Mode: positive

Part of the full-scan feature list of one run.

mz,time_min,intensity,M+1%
125.973,15.17,1.2e1,-
178.996,15.17,8.1e0,-
616.573,15.18,3.2e1,-
618.609,15.18,2.6e1,-
575.542,15.18,2.0e1,-
113.962,15.18,1.7e1,-
632.614,15.19,2.8e1,-
652.669,15.19,2.3e1,-
103.961,15.19,1.6e1,-
470.476,15.19,1.3e1,-
675.668,15.19,1.0e1,-
111.746,15.19,1.0e1,-
602.560,15.20,3.3e1,-
146.982,15.20,2.4e1,-
558.496,15.20,1.9e1,-
137.964,15.20,1.8e1,-
635.636,15.20,1.6e1,-
641.139,15.20,1.5e1,-
530.486,15.20,9.1e0,-
165.994,15.20,3.4e1,-
648.647,15.20,2.4e1,-
508.282,15.20,2.0e1,-
466.406,15.20,1.7e1,-
497.493,15.20,1.6e1,-
534.509,15.21,3.1e1,-
582.597,15.21,2.9e1,-
614.566,15.21,2.5e1,-
484.490,15.21,2.3e1,-
581.576,15.21,2.2e1,-
114.021,15.21,2.1e1,-
113.968,15.21,1.8e1,-
535.505,15.21,1.7e1,-
111.972,15.21,1.0e1,-
927.259,15.21,9.1e0,-
145.960,15.22,4.7e1,-
101.011,15.22,3.9e1,-
284.917,15.22,3.1e1,-
554.558,15.22,3.0e1,-
114.017,15.22,2.7e1,-
100.960,15.22,2.2e1,-
579.584,15.22,2.0e1,-
621.618,15.22,1.6e1,-
112.959,15.22,1.0e1,-
413.264,15.22,1.0e1,-
580.581,15.23,3.7e1,-
598.613,15.23,1.8e1,-
659.632,15.23,1.7e1,-
526.532,15.24,3.2e1,-
574.533,15.24,2.7e1,-
643.590,15.24,1.4e1,-
433.238,15.24,1.0e1,-
566.563,15.25,3.5e1,-
138.983,15.25,3.3e1,-
674.643,15.25,1.7e1,-
662.660,15.26,2.8e1,-
630.590,15.26,2.3e1,-
480.444,15.26,1.8e1,-
639.663,15.26,1.4e1,-
182.199,15.26,1.3e1,-
527.546,15.26,1.1e1,-
245.885,15.26,4.7e1,-
576.561,15.26,3.5e1,-
146.983,15.26,2.7e1,-
500.510,15.26,1.7e1,-
589.558,15.26,1.7e1,-
656.605,15.26,1.6e1,-
561.503,15.26,1.6e1,-
511.494,15.26,1.4e1,-
687.664,15.26,1.3e1,-
573.531,15.26,1.3e1,-
528.564,15.26,1.2e1,-
447.259,15.27,3.4e1,-
632.615,15.27,2.9e1,-
563.535,15.27,2.4e1,-
609.610,15.28,2.6e1,-
525.522,15.28,2.5e1,-
485.285,15.28,2.1e1,-
692.703,15.28,1.7e1,-
684.652,15.28,1.6e1,-
633.600,15.28,1.5e1,-
167.987,15.28,1.2e1,-
654.609,15.28,1.2e1,-
217.109,15.28,8.1e0,-
590.574,15.29,3.5e1,-
494.470,15.29,2.6e1,-
102.130,15.29,2.1e1,-
715.204,15.29,1.3e1,-
500.521,15.29,1.3e1,-
524.519,15.30,4.4e1,-
284.918,15.30,3.4e1,-
520.494,15.30,3.0e1,-
674.656,15.30,1.8e1,-
509.491,15.30,1.8e1,-
102.508,15.30,1.6e1,-
607.604,15.31,2.8e1,-
616.592,15.31,2.1e1,-
114.016,15.31,2.1e1,-
244.894,15.31,1.9e1,-
678.676,15.31,1.9e1,-
688.677,15.31,1.3e1,-
673.663,15.31,1.3e1,-
147.953,15.31,1.1e1,-
105.959,15.31,1.0e1,-
224.992,15.31,1.0e1,-
578.576,15.31,3.6e1,-
664.664,15.31,2.7e1,-
594.596,15.32,3.5e1,-
568.592,15.32,3.2e1,-
453.791,15.32,2.4e1,-
468.459,15.32,1.6e1,-
686.703,15.32,1.2e1,-
466.274,15.32,9.1e0,-
564.560,15.33,4.7e1,-
534.504,15.33,4.6e1,46
732.741,15.33,1.4e1,-
537.524,15.34,2.0e1,-
634.638,15.35,3.6e1,-
117.963,15.35,2.5e1,-
658.631,15.35,2.3e1,-
302.902,15.35,1.6e1,-
154.973,15.35,1.4e1,-
608.619,15.36,4.4e1,-
698.658,15.36,1.4e1,-
689.674,15.36,1.4e1,-
245.888,15.37,4.4e1,-
624.643,15.37,3.1e1,-
508.498,15.37,3.0e1,-
582.594,15.37,2.9e1,-
690.687,15.37,2.1e1,-
314.287,15.37,1.6e1,-
112.110,15.37,6.8e0,-
508.489,15.37,4.5e1,-
651.670,15.37,1.6e1,-
635.639,15.37,1.5e1,-
566.572,15.38,4.4e1,-
465.266,15.38,2.8e1,-
507.482,15.38,1.7e1,-
156.998,15.38,1.6e1,-
682.147,15.38,1.1e1,-
274.919,15.38,9.1e0,-
149.023,15.38,7.3e0,-
648.646,15.39,3.6e1,-
632.609,15.39,3.5e1,-
114.019,15.39,1.8e1,-
598.624,15.39,1.6e1,-
570.595,15.39,1.6e1,-
108.520,15.39,8.1e0,-
566.562,15.40,4.5e1,-
536.525,15.40,4.4e1,-
622.636,15.40,3.1e1,-
549.520,15.40,2.1e1,-
506.481,15.40,1.9e1,-
100.955,15.40,1.5e1,-
483.472,15.40,1.3e1,-
584.625,15.40,1.3e1,-
687.670,15.40,1.2e1,-
223.998,15.41,4.5e1,-
568.579,15.41,3.7e1,-
558.515,15.41,2.1e1,-
572.536,15.41,1.6e1,-
627.594,15.41,1.6e1,-
100.103,15.41,1.0e1,-
511.511,15.42,2.3e1,-
635.626,15.42,2.0e1,-
555.576,15.42,1.9e1,-
584.518,15.42,1.7e1,-
112.092,15.42,1.5e1,-
137.967,15.42,1.1e1,-
187.982,15.42,6.1e0,-
646.627,15.42,2.9e1,-
537.530,15.42,2.7e1,-
482.472,15.42,2.2e1,-
147.946,15.42,1.5e1,-
182.198,15.42,1.2e1,-
102.010,15.42,8.1e0,-
402.824,15.42,7.1e0,-
496.491,15.43,4.0e1,-
549.531,15.43,2.7e1,-
607.588,15.43,2.1e1,-
170.098,15.43,1.2e1,-
562.539,15.44,4.3e1,-
142.995,15.44,3.7e1,-
138.980,15.44,3.5e1,-
624.650,15.44,3.1e1,-
647.643,15.44,1.6e1,-
587.551,15.44,1.4e1,-
714.701,15.44,1.3e1,-
540.551,15.45,4.1e1,-
648.632,15.45,2.8e1,-
649.652,15.45,2.6e1,-
574.543,15.45,2.6e1,-
551.529,15.45,2.4e1,-
498.511,15.45,2.4e1,-
664.689,15.45,2.4e1,-
103.959,15.45,1.7e1,-
615.553,15.45,1.6e1,-
505.450,15.45,1.0e1,-
596.615,15.46,3.1e1,-
512.519,15.46,3.0e1,-
660.654,15.46,2.9e1,-
506.469,15.46,2.3e1,-
256.926,15.46,1.8e1,-
630.595,15.47,3.2e1,-
142.990,15.47,3.0e1,-
505.254,15.47,2.8e1,-
560.514,15.47,2.7e1,-
621.620,15.47,2.6e1,-
543.208,15.47,2.4e1,-
520.502,15.47,2.2e1,-
527.534,15.47,1.7e1,-
117.964,15.47,1.6e1,-
102.506,15.47,1.1e1,-
602.563,15.47,3.6e1,-
551.540,15.47,3.5e1,-
702.704,15.47,2.2e1,-
661.642,15.47,1.5e1,-
500.506,15.47,1.2e1,-
113.970,15.47,1.2e1,-
594.600,15.48,4.6e1,-
644.613,15.48,3.5e1,-
614.568,15.48,3.1e1,-
541.554,15.48,2.4e1,-
690.686,15.48,2.0e1,-
716.707,15.48,1.3e1,-
580.587,15.49,4.7e1,-
186.983,15.50,4.1e1,-
532.501,15.50,3.0e1,-
656.603,15.50,1.9e1,-
528.553,15.50,1.8e1,-
634.638,15.51,4.4e1,-
616.584,15.51,3.9e1,50
498.504,15.51,2.3e1,-
692.710,15.51,2.3e1,-
523.512,15.51,2.1e1,-
633.605,15.51,2.0e1,-
672.622,15.51,1.9e1,-
494.488,15.51,1.8e1,-
467.276,15.51,1.5e1,-
601.557,15.51,1.5e1,-
560.527,15.52,3.0e1,-
114.016,15.52,2.0e1,-
570.607,15.52,1.8e1,-
720.719,15.52,1.7e1,-
302.902,15.52,1.4e1,-
685.645,15.52,1.0e1,-
577.569,15.53,2.9e1,-
546.510,15.53,2.7e1,-
679.668,15.53,1.8e1,-
273.179,15.53,1.5e1,-
112.088,15.53,1.4e1,-
627.563,15.53,1.2e1,-
581.581,15.53,3.2e1,-
553.560,15.53,3.2e1,-
644.606,15.53,2.7e1,-
530.467,15.53,1.1e1,-
562.535,15.54,4.6e1,-
245.884,15.54,3.1e1,-
542.562,15.54,2.1e1,-
509.481,15.54,1.7e1,-
715.191,15.54,1.6e1,-
682.616,15.54,1.4e1,-
510.506,15.55,3.9e1,-
223.993,15.55,3.7e1,-
656.623,15.55,2.3e1,-
526.535,15.56,4.2e1,-
638.656,15.56,3.8e1,-
537.521,15.56,2.4e1,-
511.519,15.56,1.6e1,-
732.733,15.56,1.0e1,-
284.915,15.57,4.0e1,-
182.190,15.57,1.6e1,-
492.467,15.57,1.4e1,-
620.616,15.58,4.7e1,63
616.596,15.58,3.8e1,-
579.561,15.58,3.2e1,-
512.525,15.58,3.0e1,-
102.508,15.58,1.0e1,-
610.614,15.58,3.7e1,-
607.597,15.58,3.3e1,-
520.488,15.58,3.1e1,-
103.959,15.58,2.2e1,-
715.204,15.58,1.5e1,-
167.994,15.58,9.1e0,-
145.960,15.59,4.2e1,-
596.608,15.59,3.1e1,-
593.596,15.59,2.7e1,-
637.650,15.59,2.6e1,-
619.598,15.59,2.5e1,-
136.026,15.59,2.3e1,-
684.667,15.59,2.0e1,-
313.909,15.59,1.1e1,-
102.096,15.59,8.1e0,-
623.628,15.60,3.5e1,-
660.631,15.60,2.8e1,-
146.981,15.60,2.6e1,-
453.794,15.60,2.0e1,-
927.232,15.60,1.9e1,-
604.579,15.61,4.7e1,-
609.610,15.61,3.1e1,-
651.654,15.61,2.1e1,-
680.709,15.61,1.9e1,-
629.597,15.61,1.8e1,-
467.288,15.61,1.6e1,-
113.519,15.61,1.1e1,-
601.548,15.62,1.7e1,-
137.970,15.62,1.1e1,-
683.654,15.62,1.1e1,-
115.967,15.63,3.6e1,-
591.573,15.63,2.6e1,-
542.558,15.63,2.3e1,-
611.643,15.63,1.9e1,-
645.620,15.63,1.7e1,-
507.473,15.63,1.4e1,-
140.999,15.64,4.2e1,-
145.957,15.64,3.6e1,-
672.634,15.64,3.0e1,-
586.536,15.64,2.6e1,-
584.608,15.64,2.4e1,-
526.542,15.64,3.8e1,-
650.665,15.64,3.5e1,-
658.639,15.64,3.2e1,-
688.671,15.64,2.6e1,-
142.994,15.64,2.3e1,-
728.695,15.64,1.6e1,-
640.662,15.64,1.4e1,-
495.464,15.64,1.4e1,-
504.465,15.64,1.1e1,-
646.630,15.65,3.8e1,-
551.531,15.65,3.2e1,-
549.525,15.65,2.7e1,-
686.666,15.65,2.5e1,-
927.248,15.65,1.6e1,-
465.406,15.65,7.1e0,-
582.599,15.66,4.5e1,-
715.209,15.66,1.9e1,-
682.618,15.66,1.7e1,-
618.606,15.67,4.2e1,-
165.995,15.67,1.9e1,-
508.285,15.67,1.9e1,-
112.109,15.67,1.1e1,-
539.548,15.68,3.2e1,-
698.670,15.68,1.7e1,-
599.530,15.68,1.4e1,-
170.096,15.68,1.0e1,-
568.570,15.69,4.7e1,-
664.677,15.69,3.3e1,-
508.489,15.69,3.0e1,-
630.603,15.69,3.0e1,-
678.702,15.69,2.6e1,-
611.599,15.69,2.2e1,-
138.983,15.69,1.7e1,-
110.020,15.69,1.2e1,-
655.589,15.69,1.2e1,-
730.739,15.69,1.1e1,-
701.650,15.69,1.1e1,-
498.500,15.69,2.8e1,-
530.476,15.69,1.6e1,-
662.666,15.70,4.5e1,-
588.549,15.70,4.0e1,-
551.540,15.70,3.2e1,-
841.524,15.71,4.6e1,51
660.647,15.71,3.9e1,-
609.620,15.71,2.7e1,-
496.497,15.71,2.7e1,-
245.891,15.71,2.6e1,-
587.543,15.71,1.8e1,-
105.957,15.71,1.0e1,-
624.646,15.72,4.7e1,-
758.495,15.72,4.6e1,40
602.572,15.72,4.1e1,-
567.570,15.72,3.8e1,-
537.523,15.72,2.6e1,-
665.674,15.72,2.4e1,-
556.584,15.72,2.4e1,-
670.628,15.72,2.1e1,-
712.677,15.72,2.0e1,-
653.675,15.72,1.5e1,-
157.090,15.72,1.2e1,-
504.438,15.72,1.2e1,-
102.097,15.72,1.2e1,-
478.443,15.72,1.1e1,-
591.577,15.73,3.4e1,-
650.663,15.73,3.3e1,-
563.533,15.73,3.2e1,-
649.633,15.73,2.7e1,-
699.659,15.73,1.4e1,-
490.422,15.73,9.1e0,-
763.451,15.74,4.2e1,-
534.504,15.74,3.9e1,-
532.493,15.74,3.4e1,-
577.559,15.74,3.3e1,-
738.688,15.74,1.7e1,-
113.967,15.74,1.2e1,-
633.617,15.75,2.5e1,-
138.979,15.75,2.1e1,-
407.345,15.75,1.8e1,-
217.105,15.75,1.1e1,-
704.703,15.75,2.6e1,-
661.642,15.75,2.3e1,-
523.505,15.75,2.3e1,-
